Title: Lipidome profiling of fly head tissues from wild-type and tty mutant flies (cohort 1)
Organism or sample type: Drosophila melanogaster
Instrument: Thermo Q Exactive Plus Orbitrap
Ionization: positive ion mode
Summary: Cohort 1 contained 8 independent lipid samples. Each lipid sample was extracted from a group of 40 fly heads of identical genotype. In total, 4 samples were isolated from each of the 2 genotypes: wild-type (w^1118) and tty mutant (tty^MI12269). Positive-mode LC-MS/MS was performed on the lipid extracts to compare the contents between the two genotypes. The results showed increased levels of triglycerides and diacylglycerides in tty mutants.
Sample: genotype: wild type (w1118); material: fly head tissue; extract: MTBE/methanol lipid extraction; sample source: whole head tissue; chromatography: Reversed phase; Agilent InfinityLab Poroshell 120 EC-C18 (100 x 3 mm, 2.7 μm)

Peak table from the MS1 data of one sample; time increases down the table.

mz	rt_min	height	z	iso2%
405.186	21.46	5.9e4	-	-
307.100	21.49	8.2e4	-	-
511.077	21.56	1.6e5	-	-
832.921	21.62	7.6e4	1	-
516.209	22.10	1.2e5	1	10
354.140	22.18	7.0e4	-	-
365.106	22.24	8.5e4	-	-
399.179	22.25	4.1e5	-	-
730.576	22.25	1.9e5	1	-
745.559	22.25	9.9e4	-	-
746.573	22.25	6.4e4	1	-
515.009	22.25	1.3e5	1	-
433.005	22.26	2.2e5	1	-
351.002	22.27	2.5e5	1	-
740.524	22.27	1.0e5	1	-
400.182	22.27	8.9e4	1	-
744.556	22.28	2.2e5	-	-
718.540	22.29	2.2e5	1	11
301.142	22.29	1.8e5	-	-
728.560	22.29	1.3e5	-	-
810.527	22.29	9.4e4	-	-
689.561	22.29	8.0e4	1	10
381.110	22.29	6.4e4	1	-
742.540	22.30	1.4e5	1	-
790.562	22.30	1.1e5	1	11
508.992	22.31	8.0e4	1	-
426.989	22.32	1.6e5	1	-
344.985	22.37	4.8e5	-	-
360.959	22.41	7.5e4	-	-
788.545	22.42	3.7e5	1	-
786.530	22.42	2.3e5	-	-
716.524	22.42	1.8e5	-	-
782.498	22.42	9.5e4	1	-
784.514	22.43	1.4e5	1	-
787.533	22.45	1.0e5	-	-
404.994	22.45	1.1e5	-	-
717.528	22.45	7.5e4	-	-
436.945	22.51	6.5e4	-	-
322.991	22.53	2.5e5	1	-
480.980	22.57	1.1e5	1	16
356.979	22.57	8.9e4	1	-
496.958	22.60	4.3e5	1	5
654.947	22.61	9.7e4	-	-
301.045	22.62	2.2e5	-	-
319.056	22.63	8.9e4	-	-
358.936	22.63	6.4e4	-	-
361.103	22.63	5.9e4	-	-
356.941	22.64	1.5e5	-	-
556.967	22.64	7.7e4	1	16
398.977	22.65	1.4e5	-	-
456.943	22.65	9.3e4	-	-
514.931	22.65	5.8e4	-	-
730.934	22.68	6.5e4	-	-
475.012	22.72	1.0e5	-	-
572.944	22.73	2.5e5	1	-
532.929	22.74	6.9e4	-	-
432.927	22.75	7.2e4	-	-
